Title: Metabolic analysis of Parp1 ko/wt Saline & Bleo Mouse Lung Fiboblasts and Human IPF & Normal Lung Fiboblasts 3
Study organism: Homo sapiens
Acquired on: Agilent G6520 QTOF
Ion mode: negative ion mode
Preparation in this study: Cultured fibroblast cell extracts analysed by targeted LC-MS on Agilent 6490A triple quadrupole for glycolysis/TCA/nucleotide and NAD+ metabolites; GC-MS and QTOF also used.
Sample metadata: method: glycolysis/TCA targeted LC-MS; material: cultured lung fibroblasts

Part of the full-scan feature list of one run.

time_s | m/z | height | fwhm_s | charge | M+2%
457 | 978.976 | 1.8e3 | 42 | - | -
457 | 693.971 | 1.8e3 | 5 | - | -
457 | 856.979 | 1.6e3 | 160 | - | -
457 | 593.977 | 1.6e3 | 6 | - | -
457 | 1090.036 | 1.6e3 | 5 | - | -
457 | 715.972 | 1.5e3 | 17 | - | -
457 | 796.023 | 1.5e3 | 5 | - | -
457 | 603.956 | 1.3e3 | 28 | - | -
457 | 303.236 | 1.3e3 | 4 | - | -
458 | 248.042 | 1.3e3 | 99 | - | -
459 | 245.043 | 1.4e3 | 23 | - | -
462 | 285.100 | 2.4e3 | 242 | - | -
477 | 270.207 | 1.6e3 | 12 | - | -
478 | 129.091 | 1.6e3 | 43 | - | -
478 | 208.071 | 1.3e3 | 82 | - | -
479 | 171.135 | 1.6e3 | 5 | - | -
481 | 207.069 | 8.3e3 | 462 | - | -
481 | 193.053 | 1.9e3 | 149 | - | -
485 | 175.042 | 1.1e4 | 485 | 1 | -
485 | 728.994 | 1.3e3 | 51 | - | -
488 | 232.924 | 1.4e3 | 13 | - | -
491 | 984.002 | 1.9e3 | 14 | - | -
493 | 227.201 | 1.5e3 | 14 | - | -
495 | 115.076 | 2.9e3 | 23 | - | -
495 | 258.920 | 1.5e3 | 30 | - | -
503 | 241.216 | 1.5e3 | 82 | - | -
504 | 258.920 | 1.4e3 | 18 | - | -
509 | 210.931 | 1.6e3 | 68 | - | -
509 | 284.265 | 1.5e3 | 59 | - | -
512 | 242.175 | 3.0e4 | 15 | 1 | -
512 | 171.137 | 1.9e3 | 58 | - | -
513 | 280.148 | 1.5e3 | 18 | - | -
513 | 248.043 | 1.3e3 | 44 | - | -
514 | 278.151 | 4.9e3 | 15 | - | -
514 | 227.199 | 1.4e3 | 11 | - | -
516 | 256.235 | 2.7e3 | 135 | - | -
521 | 427.260 | 1.8e3 | 15 | - | -
524 | 391.283 | 2.9e3 | 16 | 1 | -
528 | 256.235 | 2.5e3 | 131 | - | -
532 | 227.202 | 1.5e3 | 24 | - | -
537 | 134.894 | 1.4e3 | 58 | - | -
541 | 228.160 | 5.4e3 | 16 | 1 | -
547 | 121.029 | 2.0e4 | 15 | 1 | -
547 | 245.043 | 1.4e3 | 108 | - | -
549 | 77.039 | 1.7e3 | 14 | - | -
553 | 171.137 | 1.9e3 | 50 | - | -
554 | 261.055 | 2.7e3 | 20 | - | -
561 | 227.201 | 1.4e3 | 51 | - | -
562 | 241.216 | 1.4e3 | 73 | - | -
564 | 232.926 | 1.5e3 | 14 | - | -
566 | 208.933 | 3.4e3 | 242 | - | -
567 | 258.920 | 1.9e3 | 105 | - | -
569 | 193.053 | 1.7e3 | 81 | - | -
571 | 249.033 | 4.3e3 | 141 | - | -
571 | 214.144 | 2.5e3 | 16 | - | -
573 | 128.034 | 1.4e3 | 52 | - | -
579 | 217.002 | 3.5e3 | 288 | - | -
584 | 176.044 | 1.4e3 | 48 | - | -
595 | 176.044 | 1.3e3 | 73 | - | -
598 | 171.133 | 1.3e3 | 7 | - | -
607 | 248.042 | 1.3e3 | 71 | - | -
608 | 171.137 | 1.7e3 | 25 | - | -
608 | 284.267 | 1.5e3 | 97 | - | -
634 | 241.217 | 1.3e3 | 34 | - | -
638 | 161.009 | 2.2e3 | 78 | - | -
638 | 134.894 | 1.6e3 | 98 | - | -
649 | 121.030 | 1.5e3 | 41 | - | -
649 | 984.004 | 1.3e3 | 33 | - | -
650 | 128.035 | 1.5e3 | 30 | - | -
653 | 285.099 | 1.4e3 | 31 | - | -
657 | 125.042 | 5.9e3 | 95 | - | -
668 | 217.002 | 4.1e3 | 610 | - | -
670 | 161.008 | 1.9e3 | 11 | - | -
674 | 438.088 | 1.4e3 | 15 | - | -
675 | 256.235 | 1.7e3 | 27 | - | -
677 | 437.085 | 5.4e3 | 17 | - | -
683 | 134.894 | 1.6e3 | 51 | - | -
685 | 128.034 | 1.6e3 | 86 | - | -
696 | 210.931 | 1.5e3 | 93 | - | -
699 | 249.032 | 2.8e3 | 7 | 1 | -
701 | 256.236 | 2.0e3 | 121 | - | -
701 | 984.003 | 1.4e3 | 50 | - | -
704 | 285.100 | 1.4e3 | 4 | - | -
708 | 286.910 | 1.9e3 | 91 | - | -
710 | 163.024 | 2.2e3 | 21 | - | -
710 | 249.032 | 2.1e3 | 4 | - | -
719 | 232.924 | 2.9e3 | 99 | - | -
727 | 984.003 | 1.3e3 | 42 | - | -
729 | 256.238 | 1.3e3 | 10 | - | -
749 | 223.025 | 2.5e3 | 28 | - | -
749 | 222.937 | 1.4e3 | 9 | - | -
754 | 141.016 | 5.1e4 | 96 | 1 | -
755 | 256.850 | 1.3e3 | 76 | - | -
756 | 246.979 | 2.0e3 | 70 | - | -
757 | 223.022 | 2.7e3 | 27 | - | -
757 | 92.927 | 1.8e3 | 128 | - | -
758 | 181.008 | 1.7e3 | 78 | - | -
760 | 118.969 | 1.9e3 | 56 | - | -
760 | 198.892 | 1.3e3 | 93 | - | -
761 | 59.014 | 1.4e4 | 96 | 1 | -
